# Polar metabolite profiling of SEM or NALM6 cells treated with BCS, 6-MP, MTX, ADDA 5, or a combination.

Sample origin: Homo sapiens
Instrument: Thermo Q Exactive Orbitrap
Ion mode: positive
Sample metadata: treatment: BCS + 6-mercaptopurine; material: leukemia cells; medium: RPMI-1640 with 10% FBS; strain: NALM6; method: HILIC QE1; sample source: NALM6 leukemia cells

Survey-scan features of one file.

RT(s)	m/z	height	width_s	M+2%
374	192.108	7.2e6	19	-
374	182.081	6.4e6	21	-
374	249.108	6.1e6	14	-
374	245.065	5.7e6	22	-
374	247.092	4.2e6	27	-
374	192.086	4.1e6	26	-
374	261.108	3.2e6	19	-
374	214.071	2.6e6	24	-
374	259.092	2.5e6	26	-
374	145.099	2.3e6	18	-
374	191.102	2.1e6	27	-
374	156.029	2.0e6	53	-
374	136.075	1.9e6	19	-
374	174.084	1.8e6	21	-
374	416.083	1.3e6	32	-
374	257.089	1.1e6	24	-
379	123.079	1.4e6	10	-
379	124.083	1.3e6	6	-
381	189.087	8.4e6	18	-
381	329.061	7.1e6	13	-
381	250.092	6.9e6	51	-
381	433.091	6.6e6	29	4
381	415.080	6.5e6	43	-
381	184.108	4.6e6	40	-
381	171.076	3.3e6	18	-
381	202.071	2.7e6	58	-
381	234.097	2.5e6	22	-
381	280.136	2.5e6	84	-
381	296.131	2.0e6	84	-
381	162.112	1.8e6	21	-
381	351.043	1.7e6	14	-
381	292.102	1.6e6	21	-
381	760.584	1.6e6	43	-
381	184.060	1.1e6	43	-
381	168.076	1.1e6	34	-
381	321.092	1.1e6	35	-
381	142.050	1.0e6	69	-
382	166.053	6.5e6	14	-
382	322.076	2.3e6	27	-
382	230.027	1.3e6	63	-
382	150.076	9.8e5	22	-
384	172.067	1.8e6	16	-
394	203.066	4.9e7	18	1
394	185.055	2.5e7	19	1
394	167.045	1.1e7	19	-
394	137.034	8.2e6	18	-
394	278.086	2.8e6	34	-
394	141.065	2.2e6	30	-
394	225.048	1.6e6	14	-
394	243.097	1.2e6	27	-
394	121.039	1.1e6	19	-
394	230.065	1.0e6	100	-
397	247.057	4.0e6	16	-
398	166.097	1.4e7	40	-
398	98.071	1.4e7	6	-
398	192.050	1.2e7	24	-
398	155.045	8.4e6	21	-
398	323.012	3.1e6	16	9
398	216.086	3.0e6	58	-
398	99.079	2.9e6	8	-
398	248.076	2.5e6	51	-
398	125.084	2.1e6	19	-
398	187.071	2.1e6	19	-
398	358.124	2.1e6	29	-
398	123.079	1.8e6	8	-
398	253.104	1.8e6	72	-
398	666.131	1.7e6	14	-
398	124.082	1.4e6	13	-
398	319.005	1.3e6	16	-
398	85.039	1.3e6	11	-
398	178.071	1.1e6	27	-
398	140.082	1.0e6	6	-
398	159.076	1.0e6	22	-
400	100.063	2.5e6	6	-
403	217.081	3.6e6	19	-
403	173.055	1.9e6	56	-
403	293.097	1.7e6	71	-
408	377.118	1.2e6	22	-
410	359.071	3.4e6	16	-
410	162.076	1.4e6	48	-
415	165.087	5.9e6	10	-
419	319.077	1.3e6	18	-
419	172.060	1.1e6	32	-
419	202.034	1.0e6	19	-
421	304.066	1.4e6	24	-
424	100.063	1.5e6	14	-
424	272.087	1.2e6	21	-
424	238.092	1.2e6	39	-
426	165.087	1.6e7	24	-
426	231.097	2.9e6	32	-
435	441.162	1.1e7	13	3
435	219.097	8.6e6	18	-
435	201.087	1.8e6	19	-
435	338.098	1.2e6	23	-
439	412.117	1.8e6	11	-
439	280.091	1.3e6	14	-
440	125.076	2.7e6	21	-
442	233.076	1.0e7	19	-
442	258.095	1.8e6	21	-
442	114.055	1.0e6	21	-
444	100.063	1.3e6	11	-
445	258.110	2.6e8	19	1
445	132.066	4.3e7	18	1
445	215.066	2.7e6	21	-
445	184.073	2.0e6	19	-
445	86.060	1.6e6	18	-
445	338.050	1.6e6	14	-
447	132.076	2.0e8	16	1
447	124.087	1.8e8	6	-
447	133.080	9.1e6	14	-
447	98.071	8.1e6	14	-
447	118.086	5.2e6	32	-
447	713.066	3.5e6	14	72
447	167.045	3.4e6	18	-
447	711.069	2.9e6	14	-
447	104.107	2.4e6	16	-
447	133.073	2.2e6	14	-
447	114.066	2.2e6	16	-
447	340.047	1.6e6	11	-
447	709.072	1.6e6	14	-
447	258.098	1.5e6	18	-
447	717.060	1.5e6	16	-
448	124.082	1.2e6	11	-
450	203.066	4.9e7	16	-
450	185.055	1.2e7	16	-
450	319.063	1.4e6	18	-
450	296.097	1.2e6	18	-
452	90.055	3.6e6	18	-
452	212.095	3.0e6	55	-
452	166.071	1.5e6	18	-
452	225.048	1.2e6	23	-
452	132.071	1.1e6	16	-
453	348.070	2.4e6	14	-
453	170.057	2.2e6	11	-
453	334.124	1.9e6	14	-
453	430.108	1.1e6	13	-
455	367.038	1.4e6	14	-
456	94.062	1.2e6	14	-
458	345.056	5.7e6	16	4
458	275.087	5.4e6	26	-
460	664.115	4.7e6	21	-
463	147.076	6.8e7	6	-
464	665.119	1.3e6	21	-
466	84.044	5.2e6	8	-
469	123.055	1.3e6	37	-
471	146.092	3.4e6	15	-
471	104.107	2.2e6	6	-
471	169.058	1.9e6	10	-
471	74.096	1.5e6	26	-
471	149.080	1.2e6	21	-
477	147.076	2.1e8	19	-
477	130.050	1.2e8	23	-
477	126.022	2.6e7	16	4
477	171.076	3.9e6	24	-
477	101.071	3.4e6	19	-
477	120.065	2.5e6	24	-
477	148.073	1.6e6	23	-
479	249.108	1.5e7	23	1
481	124.087	1.9e8	13	-
481	98.071	7.2e6	16	-
481	99.079	2.3e6	8	-
481	125.084	2.0e6	8	-
481	100.063	1.2e6	8	-
482	133.060	9.7e6	10	-
482	268.102	5.3e6	14	-
484	250.092	2.2e6	21	-
485	233.076	4.8e6	16	-
485	383.038	2.0e6	11	-
485	209.076	1.4e6	16	-
487	263.087	3.2e7	10	2
487	133.060	1.7e7	8	1
487	333.086	5.2e6	18	5
487	177.039	3.9e6	19	9
487	245.076	3.6e6	11	-
487	368.082	2.6e6	16	10
487	361.056	2.6e6	16	-
487	191.066	2.5e6	16	-
487	329.061	2.0e6	11	-
487	87.055	1.5e6	11	-
487	322.076	1.3e6	19	-
487	293.097	1.2e6	16	-
487	192.050	1.2e6	13	-
487	116.034	1.2e6	13	-
487	218.065	1.2e6	19	-
487	294.081	1.0e6	18	-
495	148.054	1.8e6	16	-
495	274.103	1.4e6	34	-
495	105.110	1.3e6	11	-
495	290.098	1.1e6	13	-
497	148.060	2.6e8	16	1
497	84.044	1.3e7	16	-
497	102.055	1.1e7	16	-
497	154.074	2.9e6	16	-
503	257.076	1.5e6	16	-
503	148.055	1.5e6	6	-
505	130.050	4.0e7	8	-
505	184.073	3.0e7	24	-
505	216.063	2.8e6	10	-
505	106.050	2.5e6	14	-
505	241.081	2.5e6	10	-
505	302.098	1.2e6	16	-
506	104.107	2.7e7	16	-
506	118.061	2.3e6	14	-
508	76.039	1.7e6	16	-
511	84.044	3.4e6	6	-
511	399.144	1.2e6	14	-
513	505.068	5.2e7	11	8
513	477.080	2.7e7	26	-
513	162.076	1.5e7	13	1
513	508.072	8.5e6	11	8
513	459.070	5.9e6	29	2
513	180.086	4.8e6	13	-
513	118.086	2.9e6	16	-
513	144.065	2.9e6	14	-
513	192.050	2.2e6	10	-
513	329.061	2.1e6	24	-
513	527.051	1.9e6	10	9
513	306.075	1.7e6	10	-
518	124.087	1.7e8	16	-
518	98.071	8.9e6	6	-
518	99.079	2.8e6	6	-
518	140.010	1.7e6	18	-
518	125.084	1.6e6	13	-
518	100.063	1.5e6	13	-
518	85.039	1.1e6	6	-
519	173.021	6.7e6	15	1
521	98.984	2.5e6	18	-
521	118.086	1.9e6	6	-
522	195.003	1.2e6	21	-
522	649.094	1.2e6	16	10
524	196.060	3.6e6	24	-
524	419.081	1.1e6	18	-
526	250.092	6.0e6	13	-
526	478.084	5.0e6	26	-
526	321.092	4.9e6	24	-
526	293.097	3.7e6	21	-
526	216.086	2.5e6	26	-
526	180.065	1.8e6	24	-
526	489.114	1.6e6	15	-
526	214.071	1.3e6	32	-
526	415.080	1.2e6	32	-
526	338.119	1.1e6	36	-
526	499.062	1.0e6	29	-
527	162.055	2.8e6	31	-
527	125.084	1.3e6	16	-
530	166.071	1.1e8	11	-
532	275.087	3.9e6	18	-
532	118.086	3.2e6	21	-
532	273.119	1.1e6	19	-
534	320.108	3.3e6	19	-
534	428.036	1.4e6	21	-
534	166.063	1.3e6	27	-
539	166.065	1.1e6	21	-
540	166.071	1.8e8	10	1
540	120.065	5.5e6	29	-
540	608.088	1.2e6	11	-
545	296.097	2.2e6	31	-
548	293.097	4.0e6	15	-
548	130.050	3.1e6	28	-
548	258.060	2.5e6	15	-
548	210.060	1.9e6	19	-
548	192.050	1.5e6	26	-
548	350.071	1.4e6	29	-
548	231.097	1.3e6	21	-
550	386.119	1.0e6	15	-
556	102.055	2.2e6	8	-
556	291.082	1.1e6	19	-
558	125.084	1.0e6	16	-
560	125.090	5.9e6	18	-
561	165.087	3.2e6	18	3
561	102.055	2.2e6	15	-
561	278.086	2.1e6	20	-
561	204.050	1.7e6	15	-
563	263.123	3.0e6	13	-
563	191.066	1.9e6	15	-
563	112.039	1.6e6	52	-
563	314.107	1.2e6	15	-
569	339.103	1.0e6	33	-
571	335.073	1.0e6	15	-
579	124.087	7.2e7	24	-
584	347.072	5.2e6	15	2
584	118.086	3.1e6	153	-
584	369.054	2.3e6	11	-
584	197.092	1.0e6	73	-
595	340.087	5.6e6	19	2
595	313.066	1.6e6	13	-
597	166.071	6.1e6	11	-
600	210.060	5.5e6	13	-
607	344.108	1.1e6	15	-
608	508.002	2.8e6	18	3
612	136.062	1.0e6	134	-
613	124.087	6.6e7	15	-
615	134.044	2.1e6	15	-
616	177.050	3.3e6	13	-
618	199.032	1.8e6	13	-
620	362.119	1.1e6	13	-
633	104.107	2.6e6	60	-
633	229.045	1.0e6	20	-
644	364.098	4.1e6	18	-
649	236.124	1.7e6	21	-
649	165.088	1.5e6	49	-
649	156.076	1.3e6	60	-
649	247.056	1.0e6	23	-
672	162.076	2.5e6	43	-
674	180.086	3.2e6	39	-
674	364.098	2.3e6	16	3
682	484.975	1.3e6	16	3
683	310.008	1.1e6	16	-
695	365.031	1.1e6	18	-
708	328.075	1.6e6	11	2
710	306.093	2.4e6	10	2
761	184.108	2.4e6	146	-
792	322.076	2.7e6	13	2
792	344.058	2.2e6	13	2
798	147.112	1.2e6	21	-
798	155.127	1.1e6	23	-
802	118.086	2.9e6	46	-
831	74.096	1.0e6	10	-
835	175.119	3.7e7	25	-
835	185.127	7.6e6	23	-
835	125.090	2.2e6	21	-
840	98.071	1.1e6	41	-
849	124.087	3.7e7	26	-
856	175.119	1.2e7	12	-
882	101.071	5.0e6	20	-
882	74.096	1.5e6	18	-
887	175.119	3.9e6	13	-
897	124.087	2.2e7	16	-
918	124.087	6.3e6	7	-
922	101.071	1.6e7	18	-
927	101.071	1.8e7	23	-
941	146.165	2.8e6	41	-
941	158.154	1.5e6	95	-
948	124.087	4.0e6	10	-
956	124.087	7.6e6	5	-
1004	163.071	1.8e6	34	-
1025	165.087	5.6e6	10	-
1037	165.087	1.6e7	11	-
